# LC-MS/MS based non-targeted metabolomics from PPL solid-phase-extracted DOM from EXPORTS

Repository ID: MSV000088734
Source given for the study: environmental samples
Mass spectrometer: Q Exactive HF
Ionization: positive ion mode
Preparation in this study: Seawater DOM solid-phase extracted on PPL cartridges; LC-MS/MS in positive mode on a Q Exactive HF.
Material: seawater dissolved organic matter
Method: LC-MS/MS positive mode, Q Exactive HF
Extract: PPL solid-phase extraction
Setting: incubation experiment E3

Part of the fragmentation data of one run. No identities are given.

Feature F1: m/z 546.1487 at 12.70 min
      m/z   rel_int
===================
  53.9539         3
  62.9821         3
  74.0971        21
 109.8498         3
 124.0305         3
 126.0376         4
 129.9881         8
 154.8008         3
 232.7767         4
 371.1122         6
 371.1628       100
 396.8028         4
 412.1901         6

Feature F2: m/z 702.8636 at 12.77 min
      m/z   rel_int
===================
  76.0712         4
  80.9484         5
  86.0973         5
  90.9771        72
 129.9880        16
 149.8158         5
 156.1746        29
 157.1783         5
 158.9641        51
 226.9516       100
 265.9615         6
 294.9403         5
 362.9273         8
 371.1644        31
 373.1673         6
 581.1472         5

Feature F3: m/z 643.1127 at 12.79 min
      m/z   rel_int
===================
  74.0967         4
  90.9770        10
 158.9635         3
 190.0082         3
 371.1625       100
 412.1855         5
 439.1485        12

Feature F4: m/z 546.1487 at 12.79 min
      m/z   rel_int
===================
  62.9824         4
  74.0970        15
 119.1140         4
 129.9876         8
 223.1372         5
 223.1616         4
 301.1823         3
 371.1624       100
 371.2149         4
 412.1903         5
 533.6768         3

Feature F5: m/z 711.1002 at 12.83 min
      m/z   rel_int
===================
  53.0702         3
  62.9018         4
  90.9767        11
 158.9636         5
 224.0929         4
 226.2842         4
 309.7092         4
 371.1620       100
 439.1479        27

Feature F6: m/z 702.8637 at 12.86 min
      m/z   rel_int
===================
  74.0971         5
  80.9485         6
  90.9772        74
 105.8625         4
 129.9877        16
 156.1746        34
 157.1784         7
 158.9641        57
 226.9516       100
 303.3457         7
 371.1628        27
 373.1628         6
 431.1168         4

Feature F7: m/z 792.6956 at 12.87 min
      m/z   rel_int
===================
  80.9483         1
  88.0754         3
 198.1656         2
 238.9669         2
 303.3211         4
 342.2207         2
 483.7765         2
 511.4240        28
 511.5041         2
 513.4390        24
 513.5209         2
 754.2227         2
 792.6953       100

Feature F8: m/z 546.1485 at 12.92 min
      m/z   rel_int
===================
  62.9822         4
  74.0970        13
 129.9876         5
 169.0555         3
 303.3106         5
 303.3465         6
 371.1123         6
 371.1626       100
 412.1898         6
 508.4768         4

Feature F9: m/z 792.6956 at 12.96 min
      m/z   rel_int
===================
  55.0781         1
  57.0473         1
  74.0968         2
  88.0746         4
  88.0807         3
  91.9471         1
 113.0241         1
 216.9526         9
 303.3257         3
 348.0824         1
 377.0374         1
 511.4231        27
 513.4396        25
 792.6951       100

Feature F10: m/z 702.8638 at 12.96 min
      m/z   rel_int
===================
  90.9772        62
 129.9878         9
 156.1748        18
 158.9644        52
 216.8971        27
 226.9519       100
 226.9761         7
 265.9628        10
 303.3309         9
 362.9255         5
 371.1635        31

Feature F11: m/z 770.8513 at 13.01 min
      m/z   rel_int
===================
  74.0972         7
  86.8760         4
  90.9772        73
 129.9877        14
 142.1594        18
 158.9643        49
 210.1853        39
 226.9517       100
 227.2124        12
 236.9877         5
 265.9631         6
 298.7017         4
 303.3289        12
 362.9261        15
 371.1623        54

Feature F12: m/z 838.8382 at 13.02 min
      m/z   rel_int
===================
  72.9775         4
  90.9770        44
 129.9879         8
 158.9643        50
 217.0589        31
 226.9515       100
 265.9621         8
 294.9405         8
 303.3327        11
 328.1552         5
 358.3999         5
 362.9275        17
 371.1631        13
 417.1262         5
 430.9128         8
 449.3535         5
 486.7925         4
 569.1728         6

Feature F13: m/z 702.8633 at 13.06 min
      m/z   rel_int
===================
  90.9771        89
 129.9876        12
 156.1750         6
 158.9642        68
 226.9263         5
 226.9515       100
 226.9759         6
 265.9619         3
 362.9258         5
 371.1631        27
 439.1482         5
 671.4401         4

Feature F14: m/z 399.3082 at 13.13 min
      m/z   rel_int
===================
  98.9185         4
 128.0272         5
 140.0745         4
 198.1002         4
 303.3305        13
 399.3107       100

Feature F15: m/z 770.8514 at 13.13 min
      m/z   rel_int
===================
  74.0968         4
  80.9485         3
  83.0502         3
  89.0396         4
  90.9772        58
 129.9877        12
 156.1760         3
 158.9642        61
 210.1857         6
 220.2183         3
 226.9516       100
 298.8524         4
 303.3254         9
 358.1226         4
 362.9258        11
 371.1632        37
 386.7637         4

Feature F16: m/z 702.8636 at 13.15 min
      m/z   rel_int
===================
  82.9459         3
  90.9771        63
 126.9306         3
 129.9879        14
 158.9641        61
 226.9261         6
 226.9515       100
 260.9399         3
 362.9248         6
 371.1638        18
 500.3026         3
 684.8694         3

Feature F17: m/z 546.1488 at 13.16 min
      m/z   rel_int
===================
  62.9823         6
  74.0971         7
 129.9881         7
 145.8838         4
 219.1081        11
 303.3430         5
 310.8833         4
 371.1127         7
 371.1626       100
 442.7206         4

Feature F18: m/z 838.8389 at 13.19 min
      m/z   rel_int
===================
  90.9771        46
 118.9000         6
 129.9875        15
 158.9641        51
 226.9515       100
 271.2703         4
 294.9396         7
 342.1616         5
 362.9270        11
 371.1615        19
 519.0655         5

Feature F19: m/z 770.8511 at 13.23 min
      m/z   rel_int
===================
  63.9563         3
  80.9483         3
  82.1005         3
  90.9771        59
 127.8255         3
 129.9876        10
 158.9643        58
 210.1853        12
 215.2113         3
 226.9516       100
 304.9709         4
 362.9258         8
 371.1635        27
 425.1238         4
 595.2465         4

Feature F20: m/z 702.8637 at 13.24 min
      m/z   rel_int
===================
  90.9772        69
 129.9877        11
 158.9641        61
 216.9405         3
 216.9656        15
 226.9516       100
 303.3193         3
 362.9264         4
 371.1620        18
 373.1582         4

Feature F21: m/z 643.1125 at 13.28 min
      m/z   rel_int
===================
  74.0969         4
  90.9770        14
 233.1475         3
 303.3250         8
 371.1624       100
 439.1479        10
 513.4748         3
 575.8755         3

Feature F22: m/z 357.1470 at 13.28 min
      m/z   rel_int
===================
 109.1397         5
 303.3098        11
 303.3503        12
 357.1469       100

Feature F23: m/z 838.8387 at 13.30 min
      m/z   rel_int
===================
  90.9771        51
 129.9877        13
 158.9641        62
 226.9514       100
 243.9121         5
 248.1368         4
 265.9605         8
 282.1876         4
 306.6835         5
 322.7455         5
 349.1986         5
 362.9276        23
 371.1638        15
 451.1189         5
 818.3256         5

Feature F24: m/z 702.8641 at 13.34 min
      m/z   rel_int
===================
  80.9484         5
  90.9772        64
 129.9876        10
 158.9643        57
 217.2111         6
 217.2365         9
 226.9518       100
 265.9612         5
 303.3348         5
 362.9297         6
 371.1617        14

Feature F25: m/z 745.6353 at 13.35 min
      m/z   rel_int
===================
  74.0973         4
 128.1438        10
 129.1476         4
 182.1542        17
 183.1578        10
 195.7653         4
 199.1805        10
 218.1048         7
 218.1308        10
 303.3171         5
 709.6584       100

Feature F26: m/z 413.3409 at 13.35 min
      m/z   rel_int
===================
  57.0705         5
  74.0971       100
  80.9484         6
  82.9454         4
  90.9771         5
 372.1670        11

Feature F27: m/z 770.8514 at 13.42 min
      m/z   rel_int
===================
  74.0969         6
  75.9762         3
  90.9772        67
 129.9876        12
 158.9642        63
 173.2173         4
 199.0289         3
 216.9229         4
 226.9517       100
 294.9382         5
 303.3280         8
 362.9262        12
 371.1635        24
 536.8523         4

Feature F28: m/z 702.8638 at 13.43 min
      m/z   rel_int
===================
  80.9487         4
  90.9772        66
 129.9878        11
 158.9642        57
 197.9754         3
 216.7917        22
 226.9516       100
 265.9617         3
 303.3138         6
 371.1629        14
 488.1144         3

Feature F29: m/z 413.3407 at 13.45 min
      m/z   rel_int
===================
  57.0706         7
  74.0970       100
  80.9482         6
  82.9453         4
  90.9770         6
 372.1643        15

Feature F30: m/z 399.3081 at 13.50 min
      m/z   rel_int
===================
  80.9483         6
 122.8852         4
 218.1360        19
 303.3256         7
 358.1560         4
 363.2552         4
 399.3102       100
